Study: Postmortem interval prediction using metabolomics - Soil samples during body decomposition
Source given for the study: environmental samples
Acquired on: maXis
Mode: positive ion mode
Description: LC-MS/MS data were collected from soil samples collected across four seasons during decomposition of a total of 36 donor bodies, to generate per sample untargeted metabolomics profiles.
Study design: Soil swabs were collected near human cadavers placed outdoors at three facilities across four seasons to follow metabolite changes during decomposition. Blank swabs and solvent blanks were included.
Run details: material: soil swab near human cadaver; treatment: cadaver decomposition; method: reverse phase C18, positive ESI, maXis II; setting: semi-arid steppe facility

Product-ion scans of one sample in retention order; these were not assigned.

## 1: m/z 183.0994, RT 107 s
+++ [above 50% of base peak]: 183.0981. + [below 15%]: 85.0727	93.0663	113.9658	121.0988	123.0732	131.9664	138.0916	141.9145	147.0626	156.1487	159.9442	159.9616	160.9723	163.1656	165.0836	166.0400	167.0458	167.1104.

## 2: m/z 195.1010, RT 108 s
+++ [above 50% of base peak]: 195.0642	195.1013. ++ [15-50%]: 194.0395	194.1203.

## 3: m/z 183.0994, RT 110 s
+++ [above 50% of base peak]: 183.0990. + [below 15%]: 85.0681	95.0792	97.0512	99.0454	105.0718	106.9465	119.0701	123.0622	132.0848	133.0086	133.0234	137.0625	147.0741	157.9739	159.8960	159.9327	159.9715	165.0526	165.0926	177.9760.

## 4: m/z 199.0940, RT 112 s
+++ [above 50% of base peak]: 199.0915. ++ [15-50%]: 183.1022. + [below 15%]: 104.9562	105.0305	139.0708	156.9890	163.9845	181.0531	181.0896	183.0655	193.0396.

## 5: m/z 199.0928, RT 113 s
+++ [above 50% of base peak]: 199.0948. ++ [15-50%]: 183.0969. + [below 15%]: 105.0418	107.0820	181.0599.

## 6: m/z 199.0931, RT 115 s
+++ [above 50% of base peak]: 199.0943. + [below 15%]: 106.0303	135.1048	154.0780	155.0755	158.0060	163.0699	171.0161	181.0896	183.0718	183.0952	197.0029.

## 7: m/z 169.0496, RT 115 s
+++ [above 50% of base peak]: 169.0456. ++ [15-50%]: 109.0287	125.9864	126.0244	141.0463	141.0573	141.0922	151.0815	152.0808. + [below 15%]: 108.0078.

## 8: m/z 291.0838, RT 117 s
+++ [above 50% of base peak]: 139.0405. ++ [15-50%]: 89.0624	123.0398	139.0113	151.0303	164.9404	174.0957	183.0816	183.0999	203.0421	207.0726	222.0816	223.1059	224.0865	259.0939	259.1269	285.0593	287.1359. + [below 15%]: 140.0582	147.0520.

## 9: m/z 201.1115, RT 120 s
+++ [above 50% of base peak]: 183.0997. ++ [15-50%]: 95.0881	125.0679	127.0582	165.0878	167.0708. + [below 15%]: 185.9776.

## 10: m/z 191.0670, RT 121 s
+++ [above 50% of base peak]: 191.0689. ++ [15-50%]: 122.0864	169.0462. + [below 15%]: 143.9893	151.0536	157.0756.

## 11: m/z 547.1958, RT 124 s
+++ [above 50% of base peak]: 337.0996. ++ [15-50%]: 233.0765	338.1029. + [below 15%]: 131.0600	133.9587	161.0599	223.0963	259.0552	283.0264	285.1720	309.0833	333.1058	337.0121	338.0418	339.1071	339.2056	365.1277	391.0917	418.1156	442.9631	513.1447	521.9445.

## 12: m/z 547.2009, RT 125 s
+++ [above 50% of base peak]: 337.1014. ++ [15-50%]: 338.1013. + [below 15%]: 133.9721	149.0001	195.0507	199.0706	233.0474	233.0782	234.0810	257.1079	270.0842	287.0629	301.1203	337.0146	338.0573	340.0854	343.0982	349.1591	371.0917	387.0777	387.1128	545.2675.

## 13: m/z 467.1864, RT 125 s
+++ [above 50% of base peak]: 139.0247	230.0812	249.0808	257.0836	259.0532	265.1512	267.1218	283.0197	293.0720	299.1179	307.1519	315.0348	337.1011	339.1062	344.0596	371.1951	413.2510	421.0823	451.2384. ++ [15-50%]: 223.0598	287.1333	329.1702.

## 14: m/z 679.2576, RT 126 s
+++ [above 50% of base peak]: 365.1348. ++ [15-50%]: 337.1058	366.1377. + [below 15%]: 338.1097	365.0596	367.1357.

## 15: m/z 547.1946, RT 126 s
+++ [above 50% of base peak]: 337.1001. + [below 15%]: 233.0831	235.0322	235.0583	235.0875	249.0950	283.1489	338.0317	338.1080	339.1192	365.1413	381.9456	388.1261	408.9633	489.3150	501.2347.

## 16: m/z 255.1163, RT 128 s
+++ [above 50% of base peak]: 109.0678	130.0945	153.1224	163.0765	193.1347	201.0957	217.0421	217.1136	228.1119	237.0621	237.2063	239.1639. ++ [15-50%]: 99.8958.

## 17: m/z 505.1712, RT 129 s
+++ [above 50% of base peak]: 505.1664. ++ [15-50%]: 149.0646	167.0334	325.0756	325.1140	337.0971	503.1315	503.1693. + [below 15%]: 189.0635	191.0471	203.0617	215.0150	223.0723	233.0481	233.0730	240.0631	255.0853	297.1427	307.1003	337.1668	339.1180	349.0763.

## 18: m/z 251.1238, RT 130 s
+++ [above 50% of base peak]: 251.1241. + [below 15%]: 99.0434	113.0954	125.0863	161.9900	182.0638	191.0740	207.0641	209.0837	215.0213	216.9798	235.0827	235.1970	247.0692.

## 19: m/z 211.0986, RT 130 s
+++ [above 50% of base peak]: 149.0582. ++ [15-50%]: 105.0347	211.0980. + [below 15%]: 87.0440	93.9820	109.1039	110.0668	135.1167	149.0015	149.1864	150.0456	150.0640	164.8258	167.0699	189.0394	193.0762	194.1543.

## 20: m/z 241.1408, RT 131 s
+++ [above 50% of base peak]: 181.0523	241.1416. ++ [15-50%]: 109.0611	118.0839	155.1145	164.0742	170.0190	178.1345	183.1363	187.1491	202.0602	219.0077	223.0856	235.0627. + [below 15%]: 185.0766.

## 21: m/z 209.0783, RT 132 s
+++ [above 50% of base peak]: 209.0752. + [below 15%]: 95.0841	105.0341	113.1000	149.0171	149.0537	154.0919	178.0687	181.0859	194.0580.

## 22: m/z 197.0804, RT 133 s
+++ [above 50% of base peak]: 151.0414	197.0767. ++ [15-50%]: 125.0630	179.0752	181.0795. + [below 15%]: 81.0736	99.0476	105.0207	110.0406	126.0639	139.0643	151.0164	151.0810	152.0434	179.1082.

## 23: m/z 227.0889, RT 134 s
+++ [above 50% of base peak]: 227.0862. ++ [15-50%]: 167.0676. + [below 15%]: 83.0901	105.0319	106.0364	109.0980	111.0800	123.1158	131.0402	149.0614	153.0952	163.1137	166.0750	168.0606	178.0663	179.0615	186.9561	191.1077	195.0681	198.0584	209.0882	209.1162.

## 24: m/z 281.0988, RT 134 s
+++ [above 50% of base peak]: 109.1062	150.0132	153.1257	165.0079	170.0665	171.1223	185.0813	186.0875	221.0746	223.0726	225.1138	259.0061	263.0897	263.2423	277.0769. ++ [15-50%]: 98.9774	180.9864	183.0468	234.9888	235.0967	267.0576	268.0775.

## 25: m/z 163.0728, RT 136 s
+++ [above 50% of base peak]: 163.0731. ++ [15-50%]: 105.0323.

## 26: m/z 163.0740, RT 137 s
+++ [above 50% of base peak]: 163.0706. + [below 15%]: 91.0562	105.0201	105.0376.

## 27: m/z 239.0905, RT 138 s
+++ [above 50% of base peak]: 105.0339	163.0805	195.1254. ++ [15-50%]: 117.0976	121.1050	133.0981	156.0535	176.0737	179.0749	181.0813	185.1056	196.0391	205.1291	211.2115	219.0453	222.1076	230.9911. + [below 15%]: 107.0854	192.0547.

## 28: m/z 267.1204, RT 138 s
+++ [above 50% of base peak]: 149.1358	163.1302	249.0628	249.0862	251.0146	255.0138. ++ [15-50%]: 125.0409	163.1494	201.0759	205.1286.

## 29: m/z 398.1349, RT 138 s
+++ [above 50% of base peak]: 160.0433	349.0747	381.1028	382.1126	398.1302. ++ [15-50%]: 116.0685	125.9865	139.0775	178.9945	194.0797	199.0689	217.0648	233.0749	241.0960	247.0252	249.0842	250.0098	271.0952	353.0852	381.0386	381.0573	383.1144.

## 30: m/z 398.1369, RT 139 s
+++ [above 50% of base peak]: 160.0401	194.0827	349.0828	381.1052	382.1063. ++ [15-50%]: 77.0586	87.0235	156.0507	191.1497	195.0310	200.0414	239.0862	247.0781	249.0812	255.1232	287.0894	288.0745	337.0852	354.1285	381.0434	382.1356	396.1343.

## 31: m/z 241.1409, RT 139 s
+++ [above 50% of base peak]: 241.1436. ++ [15-50%]: 95.0710	181.1238	206.1270. + [below 15%]: 127.0700	154.0883	163.0743	163.1216	164.0513	177.1286	178.1239	183.0684	205.1953	222.1439	235.0871	237.0585.

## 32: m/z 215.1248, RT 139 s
+++ [above 50% of base peak]: 127.0762	139.0771	215.1266. ++ [15-50%]: 171.1056	193.0306	199.1025. + [below 15%]: 139.0561	199.0768.

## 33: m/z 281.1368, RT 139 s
+++ [above 50% of base peak]: 281.1385. ++ [15-50%]: 247.2477	276.0173. + [below 15%]: 99.0809	115.1103	125.0971	129.0876	164.1068	167.1462	171.1363	177.1728	201.0387	209.0693	211.0643	219.0803	229.1075	236.0984	237.9647	243.0212	244.1385	245.2281	257.0237.

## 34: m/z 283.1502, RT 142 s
+++ [above 50% of base peak]: 283.1518. + [below 15%]: 119.0823	127.1514	152.9852	153.0486	153.1075	171.1328	181.1586	215.0252	224.0563	235.0956	237.0945	245.2327	247.2367	248.2498	259.0076	265.1389	265.2433	266.1833	267.1574	273.1037	281.1393.

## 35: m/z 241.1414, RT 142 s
+++ [above 50% of base peak]: 87.0832	135.1098	161.0253	167.1134	204.0857	207.1479	217.0223	217.1015	223.1340. ++ [15-50%]: 101.0667	143.1070	149.0744	177.0425	177.0662	179.0404	205.1156	225.1162	225.1629. + [below 15%]: 238.9821.

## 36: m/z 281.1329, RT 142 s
+++ [above 50% of base peak]: 281.1311. ++ [15-50%]: 265.1466	279.1118. + [below 15%]: 83.0412	89.0636	95.0907	165.1266	173.9826	199.1678	204.0431	219.1472	219.1864	227.1816	228.0263	240.0972	247.2428	259.0214	259.0441	265.1161	270.0743	275.0462	279.0898.

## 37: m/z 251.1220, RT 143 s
+++ [above 50% of base peak]: 172.0828	176.1111	179.0671	179.1229	215.1278	223.0119	234.1567	234.2016	236.1026	249.0707.

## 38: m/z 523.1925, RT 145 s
+++ [above 50% of base peak]: 337.1037. ++ [15-50%]: 338.1075. + [below 15%]: 149.0605	205.0896	209.0822	229.9214	251.1219	261.1092	281.1282	283.1339	283.1561	284.1573	303.1347	323.1452	327.2283	349.1893	365.1310	402.0477	431.1683	453.9368	498.4491	507.4922.

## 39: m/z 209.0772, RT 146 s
+++ [above 50% of base peak]: 149.0595. ++ [15-50%]: 105.0348	109.0662	149.0428	153.0599	159.1037	193.0911. + [below 15%]: 119.0854	191.1070.

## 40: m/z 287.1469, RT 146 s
+++ [above 50% of base peak]: 167.0735	213.1123. ++ [15-50%]: 107.0471	135.0824	163.0656	168.0775	195.1020	211.0943	214.1167	251.1287. + [below 15%]: 97.1033	108.0434	154.0578	165.0508	196.1032	197.0491	238.1236	246.0037	264.0151	267.1574	268.1555	269.1463.

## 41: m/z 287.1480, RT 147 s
+++ [above 50% of base peak]: 167.0703	213.1130. ++ [15-50%]: 155.1059	163.0215	163.0801	166.0484	166.9791	167.0416	169.1138	195.1057	199.1029	210.9711	213.0877	234.1422	271.0505	287.1437. + [below 15%]: 141.0547	168.0633	222.1655	267.0556.

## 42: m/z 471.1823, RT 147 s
+++ [above 50% of base peak]: 261.1096. ++ [15-50%]: 155.0666	192.0779	193.0876	219.0475	233.0811	234.0921	237.0494	266.1506	267.1333	284.2169	303.1006	320.9929	327.0790	336.0598	337.1025	337.1775	357.1438	385.0930	427.2463	469.1720. + [below 15%]: 299.1396.

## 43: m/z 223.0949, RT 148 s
+++ [above 50% of base peak]: 223.0975. ++ [15-50%]: 97.0562	189.1055	207.0936. + [below 15%]: 105.0378	137.1044	151.1098	161.0054	163.0244	167.0678	167.0931	168.9846	177.0557	177.1051	182.9831	204.1136	204.1471	207.1355.

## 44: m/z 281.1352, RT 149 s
+++ [above 50% of base peak]: 281.1350. ++ [15-50%]: 265.1387. + [below 15%]: 110.0552	156.0075	160.9921	170.9441	178.9870	181.0833	181.1532	189.0112	202.0844	207.1297	213.1026	229.1229	241.1139	247.2493	252.1230	259.0238	263.1272	267.0429	279.0902	279.1539.

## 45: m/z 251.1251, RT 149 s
+++ [above 50% of base peak]: 251.1248. + [below 15%]: 85.1067	111.0384	130.0487	135.1163	151.1111	158.0649	167.1097	169.1157	182.9711	188.0838	217.1073	221.1202	222.0642	231.1293	233.1147	235.1091	235.1390	249.0841.

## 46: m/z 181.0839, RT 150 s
+++ [above 50% of base peak]: 181.0826. ++ [15-50%]: 125.0897. + [below 15%]: 95.0839	119.0831	152.0784	153.0966	159.9756	163.0450	163.0663	165.0929.

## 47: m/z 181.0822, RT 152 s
+++ [above 50% of base peak]: 181.0815. ++ [15-50%]: 159.9708. + [below 15%]: 136.0671	163.0673	165.0764.

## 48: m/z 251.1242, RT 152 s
+++ [above 50% of base peak]: 119.0849	176.0838	187.0997. ++ [15-50%]: 123.0787	133.0521	135.0782	166.0547	175.0887	189.0835	190.0926	201.0968	211.0463	229.0892	231.0833	234.1118	235.0471	235.1216	239.0193. + [below 15%]: 186.0459.

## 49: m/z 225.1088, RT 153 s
+++ [above 50% of base peak]: 225.1088. + [below 15%]: 99.0418	109.0639	119.0398	131.0049	133.0530	140.1127	149.0956	164.1351	173.0945	178.0838	180.1052	182.9874	183.0965	189.0854	200.9691	206.0696	207.0847	207.1343	208.1468	223.0635.

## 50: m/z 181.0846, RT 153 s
+++ [above 50% of base peak]: 181.0824. ++ [15-50%]: 135.0850	165.0926. + [below 15%]: 97.0645	117.0248	137.1027	145.1009	159.0196	159.9632	160.0799	160.9884	164.0062	164.0915.

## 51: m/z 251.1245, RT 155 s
+++ [above 50% of base peak]: 251.1252. ++ [15-50%]: 199.1456. + [below 15%]: 99.0334	147.0867	150.0927	176.1052	186.1210	187.0788	191.0689	207.1299	207.1748	209.0719	213.1088	214.1156	214.9857	223.0533	233.1147	234.0695	234.1917.

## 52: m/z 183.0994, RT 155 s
+++ [above 50% of base peak]: 183.0996. ++ [15-50%]: 155.0771	165.0894. + [below 15%]: 95.0459	97.9906	141.9672	155.0978	159.9518	159.9716	162.0555	166.0930	167.0916	169.0779.

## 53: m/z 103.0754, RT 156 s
+++ [above 50% of base peak]: 103.0742. + [below 15%]: 75.0435.

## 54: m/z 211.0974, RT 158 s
+++ [above 50% of base peak]: 149.0625. ++ [15-50%]: 105.0345	150.0533	167.0734	193.0752. + [below 15%]: 101.0599	106.0410	109.1021	135.0795	147.0630	151.0990	152.1164	153.0718	158.0853	163.0787	175.1398	192.1465	193.1142	193.1516	194.1140	197.0007	203.0457.

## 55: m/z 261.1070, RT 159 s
+++ [above 50% of base peak]: 131.0787	161.1396	170.1272	178.9731	178.9939	193.0797	201.0454	203.0483	207.0811	217.0823	225.1526	234.0791	243.1628	245.0123	259.0909. ++ [15-50%]: 203.0186	227.1671	255.0517.

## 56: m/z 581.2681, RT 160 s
+++ [above 50% of base peak]: 267.1550	337.1057. ++ [15-50%]: 268.1617	338.1018. + [below 15%]: 95.0061	105.0360	149.0632	209.0736	249.0998	253.0858	265.1395	266.1478	267.0921	268.1279	323.1160	323.1371	337.1537	338.0506	365.1188	365.1401	387.0373	427.0906.

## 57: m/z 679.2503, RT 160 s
+++ [above 50% of base peak]: 365.1358. ++ [15-50%]: 337.1025	366.1385. + [below 15%]: 338.1039	339.1004	367.1437.

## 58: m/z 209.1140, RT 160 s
+++ [above 50% of base peak]: 149.0578	209.1123. ++ [15-50%]: 105.0201	105.0355	113.0619	125.0986	133.1000	150.0911	151.0046	151.1143	154.0925	191.1464. + [below 15%]: 129.0603	179.1454	191.0889	206.2535.

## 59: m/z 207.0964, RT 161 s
+++ [above 50% of base peak]: 207.0968. + [below 15%]: 99.0385	111.0403	146.0859	149.0844	161.0649	165.1101	168.0215	179.0710	187.0512	188.1266	190.0763	192.0835	195.0959	196.9977	202.0943.

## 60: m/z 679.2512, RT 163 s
+++ [above 50% of base peak]: 337.1028	365.1336. ++ [15-50%]: 366.1374. + [below 15%]: 336.9886	337.0111	338.1023	365.0489	367.1268.

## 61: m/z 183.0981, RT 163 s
+++ [above 50% of base peak]: 183.0986. + [below 15%]: 88.9294	108.9573	113.9562	119.0872	123.0478	124.9535	125.0567	131.9783	137.0731	139.1100	141.9582	155.0212	155.0639	159.9624	165.0879.

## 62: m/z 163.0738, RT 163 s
+++ [above 50% of base peak]: 105.0316.

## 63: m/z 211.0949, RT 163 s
+++ [above 50% of base peak]: 149.0609. ++ [15-50%]: 105.0285	106.0387	149.0365. + [below 15%]: 99.0378	105.0855	150.0613	158.1132	165.1000	165.1314	169.0885	175.1500	182.0592	187.0591	194.1074	195.1016	197.0005.
